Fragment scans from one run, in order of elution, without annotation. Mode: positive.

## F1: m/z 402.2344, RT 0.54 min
Ion m/z = 89.0598; 120.0822; 133.0877; 140.0701; 195.1228; 196.1264; 232.0526; 242.1000
Rel. Int. = 256; 67; 168; 141; 999; 128; 70; 256

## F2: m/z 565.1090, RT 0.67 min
Ion m/z = 158.9985; 173.0147; 177.0084; 219.0196; 291.0798; 292.0834; 309.0520; 309.0850; 310.0939; 333.0852; 351.0962; 352.1059; 377.0755
Rel. Int. = 117; 102; 54; 57; 483; 51; 67; 999; 154; 248; 358; 43; 207

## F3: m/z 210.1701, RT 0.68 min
Ion m/z = 98.9753; 110.0601; 111.0441; 116.9860; 136.0394; 138.0550; 139.0390; 141.1022; 146.0412; 147.0330; 155.0465; 158.9967; 164.0364; 164.0536; 165.0433; 166.0499; 176.0519; 177.0069; 189.0071; 189.0425; 198.0467; 207.0177
Rel. Int. = 103; 432; 279; 73; 58; 742; 999; 154; 46; 56; 332; 148; 216; 88; 54; 290; 202; 101; 103; 91; 95; 62

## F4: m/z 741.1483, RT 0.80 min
Ion m/z = 185.0420; 203.0553; 231.0481; 256.0168; 264.0361; 268.0173; 280.0119; 282.0468; 298.0280; 382.0758; 383.0767; 401.0347; 419.0405; 437.0403; 561.0763
Rel. Int. = 604; 140; 365; 108; 150; 131; 194; 216; 121; 999; 186; 44; 152; 336; 98

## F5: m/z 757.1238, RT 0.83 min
Ion m/z = 198.0087; 226.0059; 234.9928; 238.0058; 240.0181; 244.0169; 247.9902; 256.0132; 258.0284; 262.0068; 265.9976; 268.0119; 280.0123; 284.0117; 296.0130; 298.0225; 322.0295; 366.0859; 401.0358; 417.0332; 457.0188; 475.0367
Rel. Int. = 147; 409; 152; 209; 478; 215; 172; 466; 303; 213; 524; 365; 999; 183; 170; 446; 203; 164; 260; 189; 477; 192

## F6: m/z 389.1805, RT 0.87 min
Ion m/z = 86.0972; 149.0235; 164.0363; 167.0340; 194.0447; 371.1679; 372.1783; 389.1786
Rel. Int. = 22; 402; 23; 38; 36; 114; 21; 999

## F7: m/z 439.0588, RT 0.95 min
Ion m/z = 145.0298; 163.0390; 164.0446; 169.1348; 218.9989; 227.1069; 227.1285; 237.0071; 240.0217; 255.0181; 256.0188; 258.0329; 273.0297; 280.0154; 298.0262; 315.0198; 326.1743; 393.0571; 411.0681; 429.0794
Rel. Int. = 59; 999; 161; 41; 57; 64; 107; 416; 153; 241; 131; 59; 93; 100; 111; 60; 43; 116; 123; 138

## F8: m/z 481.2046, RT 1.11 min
Ion m/z = 163.0403; 259.1207; 277.1293; 278.1355; 302.1234; 319.1165; 319.1511; 320.1542; 481.2038
Rel. Int. = 61; 64; 572; 45; 250; 47; 999; 198; 340

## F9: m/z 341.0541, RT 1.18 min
Ion m/z = 85.0290; 98.9753; 110.9760; 116.9868; 128.9865; 146.9974; 164.0342; 170.9984; 182.9789; 219.0177; 237.0281; 238.0347; 313.0639; 319.0345
Rel. Int. = 54; 208; 66; 65; 59; 50; 819; 61; 40; 758; 999; 65; 157; 134

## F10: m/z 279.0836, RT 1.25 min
Ion m/z = 84.9606; 85.0288; 149.0253; 200.9217; 218.9304; 219.0601; 228.9149; 234.9635; 237.9112; 246.9254; 256.9108; 274.9212
Rel. Int. = 528; 138; 704; 617; 312; 189; 999; 183; 363; 195; 377; 209

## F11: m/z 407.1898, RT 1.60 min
Ion m/z = 86.0973; 135.0453; 145.0191; 145.0301; 163.0392; 233.0305; 237.0105; 245.1359; 255.0207; 259.1145; 260.1184; 407.1892
Rel. Int. = 6; 19; 6; 30; 144; 9; 29; 79; 11; 10; 7; 999

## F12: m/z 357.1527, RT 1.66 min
Ion m/z = 86.0974; 116.0721; 178.0521; 179.1090; 196.0945; 197.1002; 357.1519
Rel. Int. = 77; 63; 54; 65; 999; 49; 962

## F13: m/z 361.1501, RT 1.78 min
Ion m/z = 85.0292; 86.0973; 136.0394; 164.0343; 165.0378; 182.0450; 199.0944; 301.1253; 361.1469
Rel. Int. = 16; 18; 24; 349; 33; 80; 17; 67; 999

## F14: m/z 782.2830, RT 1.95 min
Ion m/z = 166.0522; 177.0547; 185.0421; 203.0522; 218.0459; 231.0475; 248.0529; 266.9864; 380.0953; 381.0977; 396.0906; 397.1007; 407.2328; 409.1185; 409.1903; 410.1059; 410.1936; 411.1222; 411.2036; 425.1781; 426.1819
Rel. Int. = 42; 45; 363; 60; 43; 164; 161; 46; 428; 69; 219; 42; 41; 154; 243; 762; 49; 94; 243; 999; 247

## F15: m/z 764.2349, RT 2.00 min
Ion m/z = 85.0285; 138.0549; 166.0499; 167.0533; 194.0448; 195.0482; 212.0553; 213.0587
Rel. Int. = 67; 52; 957; 79; 999; 104; 648; 72

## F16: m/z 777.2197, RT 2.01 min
Ion m/z = 110.0601; 123.0440; 137.0472; 153.0544; 166.0499; 167.0534; 181.0369; 194.0448; 195.0483; 196.0605; 197.0639; 212.0553; 224.0555; 225.0591; 242.0659
Rel. Int. = 50; 50; 46; 53; 899; 81; 133; 999; 113; 592; 62; 364; 926; 129; 202

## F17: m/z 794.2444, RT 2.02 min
Ion m/z = 153.0545; 166.0499; 181.0369; 194.0448; 196.0604; 197.0638; 212.0553; 224.0554; 225.0592; 242.0658; 243.0691
Rel. Int. = 44; 183; 96; 190; 609; 60; 112; 999; 123; 508; 65

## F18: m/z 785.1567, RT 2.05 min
Ion m/z = 84.9607; 177.0547; 185.0422; 194.0478; 224.0266; 240.0178; 252.0221; 254.0338; 258.0280; 262.0021; 270.0277; 272.0437; 278.0010; 280.0128; 282.0288; 294.0280; 312.0381; 387.0564; 413.1853; 429.0600; 485.0488; 503.0703
Rel. Int. = 233; 999; 297; 247; 202; 695; 222; 715; 352; 419; 579; 462; 223; 745; 381; 951; 683; 243; 249; 391; 666; 231

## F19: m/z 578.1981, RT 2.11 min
Ion m/z = 130.0666; 140.0720; 157.0760; 177.0570; 203.0815; 204.0848; 214.0742; 325.1187; 342.1447; 343.1508
Rel. Int. = 53; 73; 256; 75; 999; 117; 78; 118; 273; 43

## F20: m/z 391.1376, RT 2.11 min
Ion m/z = 85.0286; 95.0491; 105.0335; 106.0369; 110.0601; 112.0757; 123.0440; 138.0549; 141.0182; 149.0234; 150.0268; 166.0499; 167.0340; 167.0536; 179.0703; 180.0737; 194.0448; 195.0485; 197.0806; 198.0843; 212.0554; 271.1649
Rel. Int. = 83; 52; 682; 148; 63; 67; 71; 67; 53; 999; 101; 974; 106; 100; 400; 131; 940; 137; 220; 79; 243; 49

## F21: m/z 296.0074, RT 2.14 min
Ion m/z = 84.9598; 102.9702; 120.9808; 200.0298; 232.9280; 240.0185; 246.0348; 250.9389; 254.0235; 256.0194; 274.0303; 277.9964; 296.0072
Rel. Int. = 999; 204; 79; 233; 102; 41; 73; 49; 43; 502; 128; 114; 209

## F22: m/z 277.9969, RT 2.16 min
Ion m/z = 84.9598; 86.0965; 102.9703; 120.9807; 149.0234; 248.0567
Rel. Int. = 999; 251; 178; 125; 88; 44

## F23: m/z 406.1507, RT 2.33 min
Ion m/z = 85.0285; 123.0441; 138.0550; 166.0500; 167.0535; 194.0449; 195.0495; 244.0968
Rel. Int. = 82; 48; 40; 999; 209; 155; 48; 65

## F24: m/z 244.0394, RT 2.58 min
Ion m/z = 86.0964; 113.0246; 121.1027; 166.0520; 179.9967; 197.0146; 198.0073; 199.0136; 214.1366; 216.0181; 221.0271
Rel. Int. = 104; 53; 40; 46; 253; 50; 999; 58; 43; 163; 44

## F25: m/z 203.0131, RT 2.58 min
Ion m/z = 84.9599; 118.0232; 127.0284; 139.9821; 141.0258; 150.0312; 159.0365; 198.0074
Rel. Int. = 49; 65; 174; 106; 520; 999; 62; 75

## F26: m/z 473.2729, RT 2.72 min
Ion m/z = 86.0973; 89.0607; 159.0671; 183.1514; 216.1268; 217.1336; 229.1547; 230.1577; 245.1290; 309.0410; 310.0422; 311.0416; 311.1460; 371.0395; 473.2777
Rel. Int. = 54; 51; 44; 42; 67; 217; 999; 140; 84; 51; 74; 72; 107; 40; 111

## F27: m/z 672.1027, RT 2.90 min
Ion m/z = 333.1365; 354.9970; 373.0066; 382.9843; 383.9972; 386.9840; 398.9860; 401.0052; 413.0034; 414.0027; 415.0139; 419.0044; 420.0132; 439.0116; 440.0204; 443.0136; 457.0240; 467.0066; 468.0187; 485.0168; 486.0254; 503.0367
Rel. Int. = 127; 293; 271; 999; 262; 122; 108; 261; 278; 495; 95; 547; 190; 505; 96; 206; 473; 552; 99; 715; 102; 460

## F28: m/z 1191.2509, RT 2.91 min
Ion m/z = 379.0438; 380.1339; 385.0229; 389.0185; 395.0151; 403.0338; 404.0430; 413.0179; 414.0266; 421.0515; 431.0278; 432.0367; 453.0868; 469.0506; 487.0631; 599.1436; 617.1473; 695.0852; 696.0840; 775.6962
Rel. Int. = 46; 41; 436; 273; 221; 999; 84; 486; 58; 145; 479; 49; 66; 76; 174; 131; 292; 181; 52; 44

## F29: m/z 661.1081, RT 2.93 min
Ion m/z = 140.0701; 369.0282; 373.0244; 379.0186; 385.0229; 387.0392; 389.0255; 395.0159; 397.0238; 403.0340; 404.0451; 405.0538; 413.0184; 415.0343; 431.0296; 432.0395; 453.0563; 469.0522; 471.0597; 487.0551; 489.0720; 635.1411
Rel. Int. = 190; 641; 298; 168; 497; 999; 274; 214; 485; 751; 132; 121; 582; 466; 567; 148; 175; 188; 604; 373; 118; 126

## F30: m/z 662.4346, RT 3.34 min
Ion m/z = 117.0912; 118.0947; 121.0661; 175.1331; 233.1782; 309.2285; 447.3528; 483.3560; 646.1414
Rel. Int. = 999; 48; 68; 451; 198; 47; 72; 69; 46

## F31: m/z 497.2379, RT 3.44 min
Ion m/z = 113.0008; 125.0981; 140.0705; 348.1237; 497.2353
Rel. Int. = 22; 28; 135; 25; 999

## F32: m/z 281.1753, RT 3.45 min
Ion m/z = 79.0545; 81.0701; 83.0493; 83.0865; 91.0543; 93.0700; 95.0492; 95.0856; 97.0647; 103.0764; 105.0699; 107.0867; 119.0856; 123.0817; 129.0700; 133.1013; 145.1033; 147.1170; 161.1347; 171.1169; 189.1277; 207.1407
Rel. Int. = 999; 719; 275; 191; 646; 956; 384; 547; 244; 167; 586; 291; 411; 196; 322; 321; 228; 730; 261; 502; 248; 174

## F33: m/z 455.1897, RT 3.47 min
Ion m/z = 86.0968; 113.0216; 114.0301; 123.0426; 163.0407; 184.0963; 229.0355; 249.0599; 249.1475; 268.0856; 274.2939; 302.1613; 397.1743; 413.2715; 455.1884
Rel. Int. = 37; 73; 207; 42; 46; 36; 185; 44; 117; 40; 44; 82; 634; 59; 999

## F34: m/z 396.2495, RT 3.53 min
Ion m/z = 154.0863; 166.0866; 168.1021; 169.1053
Rel. Int. = 102; 335; 999; 106

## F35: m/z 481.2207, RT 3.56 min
Ion m/z = 81.0699; 111.0440; 137.0598; 137.1344; 138.0631; 147.1188; 149.0982; 161.0985; 163.1139; 175.1142; 179.1095; 203.1796; 231.1743; 249.1849; 277.1508; 277.1795; 278.1831; 295.1897; 296.1934; 351.2169; 352.2197; 369.2343
Rel. Int. = 80; 154; 999; 53; 91; 83; 74; 67; 54; 52; 57; 119; 189; 191; 53; 901; 196; 294; 84; 719; 182; 58

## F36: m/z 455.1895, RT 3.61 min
Ion m/z = 89.0609; 114.0298; 131.0714; 140.0696; 146.0616; 171.1380; 212.0322; 229.0343; 248.1410; 249.1497; 301.0955; 413.2680; 423.1708; 455.1892
Rel. Int. = 37; 70; 41; 60; 46; 288; 51; 121; 78; 130; 41; 55; 38; 999

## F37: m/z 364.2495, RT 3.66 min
Ion m/z = 105.0713; 106.0747; 120.0824; 146.0988; 164.1098; 165.1132; 302.2163; 346.2379; 347.2420; 364.2503
Rel. Int. = 631; 67; 55; 63; 999; 100; 60; 500; 158; 109

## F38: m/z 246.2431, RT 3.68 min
Ion m/z = 88.0767; 124.0870; 125.0905; 246.2427
Rel. Int. = 40; 999; 66; 648

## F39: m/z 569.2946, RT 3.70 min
Ion m/z = 97.0292; 140.0690; 231.7401; 407.2457; 433.9030; 457.2111; 569.2931
Rel. Int. = 15; 14; 13; 33; 17; 17; 999

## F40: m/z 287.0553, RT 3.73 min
Ion m/z = 84.9605; 90.9767; 119.0866; 124.0882; 145.0508; 153.0186; 165.0197; 165.1156; 202.1092; 220.9346; 222.9025; 240.9137; 242.9114; 287.0544
Rel. Int. = 15; 324; 14; 30; 13; 20; 17; 40; 32; 115; 28; 43; 16; 999

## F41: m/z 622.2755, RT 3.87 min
Ion m/z = 221.0564; 278.0753; 347.1683; 349.1821; 350.1875; 475.2315; 493.2343; 494.2354; 495.2381; 604.2768; 622.2761
Rel. Int. = 103; 204; 35; 270; 53; 34; 802; 242; 33; 61; 999

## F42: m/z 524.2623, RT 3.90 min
Ion m/z = 111.0453; 137.0597; 203.1828; 231.1746; 249.1888; 277.1794; 278.1824; 295.1897; 296.1972; 320.2277; 351.2167; 352.2205; 383.2495; 431.1832; 432.1936; 474.2329; 492.2345
Rel. Int. = 86; 531; 73; 172; 157; 999; 238; 305; 67; 76; 468; 127; 69; 361; 93; 84; 127

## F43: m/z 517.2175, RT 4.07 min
Ion m/z = 134.9818; 137.0598; 349.1988; 405.2251; 406.2284; 517.2175
Rel. Int. = 51; 91; 113; 999; 289; 221

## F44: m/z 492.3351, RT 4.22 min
Ion m/z = 93.0706; 121.0648; 122.0695; 184.1333; 216.1597; 336.2167; 337.2202; 474.3224
Rel. Int. = 41; 999; 80; 90; 201; 774; 205; 70

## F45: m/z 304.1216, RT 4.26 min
Ion m/z = 80.9488; 91.0551; 95.0854; 113.0598; 171.0347; 199.0673; 203.0620; 217.0781; 263.0991; 263.1294; 281.0775; 281.1055; 282.1088; 299.1158; 300.1243
Rel. Int. = 42; 47; 61; 125; 50; 45; 45; 42; 122; 218; 53; 999; 184; 401; 55

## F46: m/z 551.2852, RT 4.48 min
Ion m/z = 80.9484; 86.0972; 104.1016; 104.1082; 105.0711; 170.8705; 184.0760; 314.0379; 382.8792; 450.4457; 551.2826
Rel. Int. = 27; 32; 28; 154; 30; 31; 146; 34; 31; 31; 999

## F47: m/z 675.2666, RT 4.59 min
Ion m/z = 496.1791; 497.1820; 498.1841; 499.1896; 511.2036; 512.2095; 513.2042; 542.1906; 555.1939; 556.2016; 557.2110; 617.2308; 630.2401; 643.2348; 644.2465; 645.2522; 646.2614; 657.2539; 658.2552; 659.2658; 660.2545; 675.2664
Rel. Int. = 12; 184; 116; 30; 34; 11; 11; 12; 16; 17; 43; 13; 15; 107; 189; 140; 49; 112; 69; 30; 14; 999

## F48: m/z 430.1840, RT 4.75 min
Ion m/z = 105.0710; 119.0870; 133.0648; 134.0699; 151.0770; 269.1060; 285.1057; 306.2066; 349.1742; 367.1864; 400.1797; 414.1951; 430.1836
Rel. Int. = 41; 35; 780; 45; 32; 102; 43; 80; 41; 55; 36; 35; 999

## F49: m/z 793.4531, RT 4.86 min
Ion m/z = 379.2459; 380.2487; 437.1934; 438.1969
Rel. Int. = 188; 47; 999; 287

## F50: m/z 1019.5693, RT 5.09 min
Ion m/z = 195.0029; 335.2578; 505.2533; 537.3032; 538.3066; 539.3068
Rel. Int. = 290; 171; 95; 999; 320; 50

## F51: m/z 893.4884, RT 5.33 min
Ion m/z = 81.0700; 95.0855; 97.1015; 134.9818; 311.2573; 337.2733; 445.2326; 446.2369; 471.2480; 472.2513
Rel. Int. = 46; 42; 41; 649; 85; 144; 339; 69; 999; 268

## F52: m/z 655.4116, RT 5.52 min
Ion m/z = 331.1876; 332.1964; 333.2036; 334.1658; 347.2193; 348.2234; 352.1824; 433.2338; 447.2509; 491.2769; 539.3113; 540.3269; 580.2662; 581.2681; 585.2675; 595.2554; 596.2584; 597.3553; 598.3588; 613.2659; 614.2708; 655.4130
Rel. Int. = 298; 54; 43; 54; 343; 55; 43; 48; 36; 38; 110; 52; 41; 49; 43; 177; 90; 145; 68; 122; 65; 999

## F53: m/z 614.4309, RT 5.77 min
Ion m/z = 81.0701; 93.0699; 95.0855; 105.0699; 107.0856; 109.1013; 119.0856; 121.1012; 123.0805; 131.0871; 133.1012; 143.0856; 145.1012; 157.1012; 159.1171; 163.1119; 167.1067; 171.1167; 181.1221; 221.1572; 294.1331; 539.2419
Rel. Int. = 619; 833; 559; 766; 748; 815; 990; 951; 472; 547; 859; 590; 999; 813; 630; 444; 585; 530; 526; 635; 755; 597

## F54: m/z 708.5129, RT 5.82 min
Ion m/z = 117.0910; 305.1492; 315.2064; 317.2230; 327.0776; 383.1408; 384.1444; 389.2071; 439.2031; 440.2075; 495.2657; 496.2689; 497.2717; 551.3273; 552.3314; 578.5215; 607.3912; 608.3937; 609.3965; 649.4798; 663.4545; 664.4568
Rel. Int. = 80; 137; 101; 111; 96; 278; 75; 206; 517; 203; 999; 518; 99; 467; 265; 79; 474; 332; 96; 129; 322; 254

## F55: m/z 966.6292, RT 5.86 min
Ion m/z = 203.1066; 219.1747; 259.1435; 259.1691; 260.1725
Rel. Int. = 110; 40; 46; 999; 187

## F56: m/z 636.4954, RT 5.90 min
Ion m/z = 85.0286; 189.1150; 205.1357; 205.1701; 244.1695; 251.1389; 253.1331; 262.1803; 271.1799; 289.1906; 290.1996; 317.1858; 318.1892; 335.1963; 336.1994; 351.0982; 353.2068; 369.1086; 577.2434; 577.4570; 605.2399; 606.2428
Rel. Int. = 56; 52; 42; 204; 62; 123; 83; 97; 72; 333; 62; 479; 133; 999; 253; 95; 43; 92; 70; 67; 157; 70

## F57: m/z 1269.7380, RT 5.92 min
Ion m/z = 547.2703; 548.2733; 607.2917; 608.2947; 609.2974
Rel. Int. = 203; 77; 999; 402; 44

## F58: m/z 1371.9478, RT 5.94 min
Ion m/z = 383.1440; 439.2046; 440.2117; 495.2657; 496.2679; 497.2803; 551.3278; 552.3362; 607.3904; 608.3961; 609.4064; 663.4537; 664.4563; 665.4683; 708.5242; 709.5195
Rel. Int. = 66; 336; 91; 660; 362; 49; 393; 248; 510; 318; 53; 999; 608; 110; 103; 46

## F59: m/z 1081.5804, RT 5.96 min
Ion m/z = 547.2702; 548.2719; 607.2916; 608.2947; 609.2961
Rel. Int. = 347; 158; 999; 466; 57

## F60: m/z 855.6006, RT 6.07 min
Ion m/z = 117.0921; 184.0764; 268.1692; 286.1795; 296.1648; 314.1746; 315.1827; 324.1642; 332.1848; 333.1797; 342.1705; 360.1807; 361.1855; 378.1912; 379.1951; 396.2022; 420.2018; 434.2533; 438.2206; 447.3565; 452.2660; 494.2859
Rel. Int. = 56; 54; 110; 103; 184; 316; 53; 67; 259; 53; 145; 331; 83; 999; 187; 90; 145; 120; 59; 53; 126; 52

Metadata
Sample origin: Zea mays with Bacillus subtilis
Instrument: Q-Exactive
Preparation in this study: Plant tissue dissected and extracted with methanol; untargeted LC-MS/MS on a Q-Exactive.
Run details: extract: methanol; material: corn plant tissue; treatment: Bacillus subtilis inoculation
Dataset: Corn-Bacillus Interaction V
Keywords: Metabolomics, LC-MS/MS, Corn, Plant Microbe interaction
